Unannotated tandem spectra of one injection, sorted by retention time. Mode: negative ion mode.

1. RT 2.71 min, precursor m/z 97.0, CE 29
<pre>
52.7, 0.026
96.7, 1.000
</pre>

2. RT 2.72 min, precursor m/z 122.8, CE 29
<pre>
59.8, 0.055
77.0, 0.008
77.8, 0.052
79.9, 0.020
85.0, 0.006
91.0, 0.005
93.8, 0.028
103.8, 0.035
104.9, 0.048
107.9, 0.004
122.8, 1.000
</pre>

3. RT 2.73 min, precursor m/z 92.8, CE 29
<pre>
62.1, 0.001
92.7, 1.000
</pre>

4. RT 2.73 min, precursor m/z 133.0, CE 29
<pre>
114.9, 0.016
132.9, 1.000
</pre>

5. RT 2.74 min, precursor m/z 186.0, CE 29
<pre>
89.9, 0.063
90.9, 0.090
91.7, 0.260
92.8, 0.176
96.9, 0.043
116.0, 0.110
117.0, 0.114
121.8, 0.122
122.8, 0.098
123.8, 0.322
124.9, 0.309
133.8, 0.046
134.9, 0.081
135.8, 0.050
139.9, 0.041
141.0, 0.267
142.0, 0.065
145.8, 0.105
147.0, 0.388
147.8, 0.336
149.0, 0.142
153.9, 0.049
155.0, 0.075
155.9, 0.051
165.8, 0.225
166.9, 1.000
167.9, 0.408
186.2, 0.076
</pre>

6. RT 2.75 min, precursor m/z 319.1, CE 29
<pre>
137.8, 1.000
181.8, 0.382
183.0, 0.108
183.9, 0.781
257.1, 0.076
274.9, 0.092
301.0, 0.080
</pre>

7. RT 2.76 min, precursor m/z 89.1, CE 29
<pre>
87.9, 0.259
88.8, 1.000
</pre>

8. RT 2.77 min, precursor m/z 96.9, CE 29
<pre>
52.7, 0.028
96.8, 1.000
</pre>

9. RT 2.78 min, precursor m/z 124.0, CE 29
<pre>
61.7, 1.000
79.6, 0.674
104.9, 0.091
123.8, 0.356
</pre>

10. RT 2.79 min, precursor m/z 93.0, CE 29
<pre>
91.9, 0.176
92.8, 1.000
</pre>

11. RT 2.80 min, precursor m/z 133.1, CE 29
<pre>
114.9, 0.024
132.9, 1.000
</pre>

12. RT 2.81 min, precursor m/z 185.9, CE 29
<pre>
88.9, 0.056
90.0, 0.061
90.9, 0.141
91.8, 0.246
92.9, 0.174
103.0, 0.050
115.9, 0.094
116.9, 0.149
121.8, 0.181
122.8, 0.114
123.9, 0.340
124.9, 0.260
134.2, 0.043
134.9, 0.103
136.0, 0.070
139.5, 0.042
140.9, 0.253
141.9, 0.050
145.9, 0.144
146.9, 0.284
147.9, 0.370
148.9, 0.082
155.0, 0.092
164.7, 0.042
165.9, 0.280
167.0, 1.000
167.9, 0.481
</pre>

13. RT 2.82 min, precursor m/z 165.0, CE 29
<pre>
60.1, 0.057
60.9, 0.040
72.7, 0.040
73.9, 0.294
74.8, 0.173
75.9, 0.081
86.8, 0.088
88.8, 0.043
90.9, 0.070
91.8, 0.040
92.7, 0.291
99.9, 0.050
100.9, 0.192
101.9, 0.318
103.0, 0.099
114.8, 0.043
117.8, 0.096
118.9, 0.071
120.9, 0.308
131.9, 0.115
132.8, 0.276
134.0, 0.104
134.9, 0.069
135.8, 0.240
136.9, 0.847
146.8, 1.000
148.0, 0.101
149.0, 0.632
149.9, 0.091
165.1, 0.297
</pre>

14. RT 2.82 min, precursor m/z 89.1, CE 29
<pre>
72.0, 0.001
88.7, 1.000
</pre>

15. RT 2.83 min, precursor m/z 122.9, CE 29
<pre>
58.7, 0.039
59.8, 0.035
77.8, 0.038
90.9, 0.015
93.0, 0.021
93.9, 0.006
103.0, 0.007
103.9, 0.014
104.8, 0.031
122.7, 1.000
</pre>

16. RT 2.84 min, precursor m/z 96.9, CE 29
<pre>
52.7, 0.030
96.6, 1.000
</pre>

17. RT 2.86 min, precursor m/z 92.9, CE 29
<pre>
72.9, 0.002
92.8, 1.000
</pre>

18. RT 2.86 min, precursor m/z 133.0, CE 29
<pre>
114.6, 0.027
132.9, 1.000
</pre>

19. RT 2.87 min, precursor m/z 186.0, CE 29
<pre>
88.9, 0.097
89.9, 0.047
91.0, 0.159
91.9, 0.185
93.0, 0.164
110.8, 0.068
115.0, 0.067
116.0, 0.156
116.8, 0.123
117.9, 0.051
121.8, 0.206
122.9, 0.155
124.0, 0.465
124.8, 0.230
133.8, 0.057
135.0, 0.094
140.1, 0.058
141.0, 0.343
141.8, 0.076
146.0, 0.107
146.9, 0.432
147.9, 0.468
149.0, 0.087
153.9, 0.050
155.0, 0.116
164.8, 0.062
165.9, 0.273
166.9, 1.000
168.0, 0.441
186.1, 0.091
</pre>

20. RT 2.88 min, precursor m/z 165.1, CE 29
<pre>
59.8, 0.095
60.7, 0.093
73.8, 0.232
74.8, 0.192
75.8, 0.058
83.7, 0.079
86.8, 0.121
89.0, 0.052
91.0, 0.082
92.2, 0.049
92.9, 0.132
99.9, 0.080
100.7, 0.130
101.8, 0.248
102.8, 0.135
117.6, 0.091
120.1, 0.131
120.8, 0.307
121.9, 0.046
131.8, 0.129
132.9, 0.386
134.0, 0.105
134.9, 0.061
136.0, 0.173
137.0, 0.948
138.0, 0.052
145.8, 0.056
146.8, 1.000
147.9, 0.091
148.9, 0.603
149.8, 0.084
165.1, 0.343
</pre>

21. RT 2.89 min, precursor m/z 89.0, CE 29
<pre>
70.9, 0.001
88.8, 1.000
</pre>

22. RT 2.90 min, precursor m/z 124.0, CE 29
<pre>
61.7, 1.000
79.1, 0.157
79.7, 0.620
103.9, 0.048
104.9, 0.139
123.9, 0.312
</pre>

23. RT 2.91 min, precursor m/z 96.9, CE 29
<pre>
52.7, 0.030
96.6, 1.000
</pre>

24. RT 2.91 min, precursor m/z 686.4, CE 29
<pre>
610.4, 0.058
654.3, 1.000
655.3, 0.325
</pre>

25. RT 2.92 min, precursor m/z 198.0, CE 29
<pre>
180.8, 1.000
</pre>

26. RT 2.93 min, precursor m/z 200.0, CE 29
<pre>
181.9, 0.306
182.9, 1.000
</pre>

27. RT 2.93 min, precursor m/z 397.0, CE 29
<pre>
197.9, 1.000
</pre>

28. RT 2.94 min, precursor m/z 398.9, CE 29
<pre>
197.8, 1.000
198.9, 0.568
199.9, 0.392
</pre>

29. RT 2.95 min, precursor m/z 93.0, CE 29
<pre>
91.8, 0.127
92.8, 1.000
</pre>

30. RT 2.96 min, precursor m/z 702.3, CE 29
<pre>
487.2, 0.292
488.3, 0.054
519.4, 0.418
520.3, 0.090
582.4, 0.042
608.4, 0.052
626.4, 0.681
627.4, 0.208
640.2, 0.052
658.3, 0.048
670.4, 1.000
671.3, 0.252
684.2, 0.317
685.4, 0.104
</pre>

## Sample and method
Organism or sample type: Nicotiana tabacum
Strain: White Burley
Method: LC-MS negative ion mode, Thermo LTQ
Material: leaf
Data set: M-CMV infected Nicotiana tabacum
Accession: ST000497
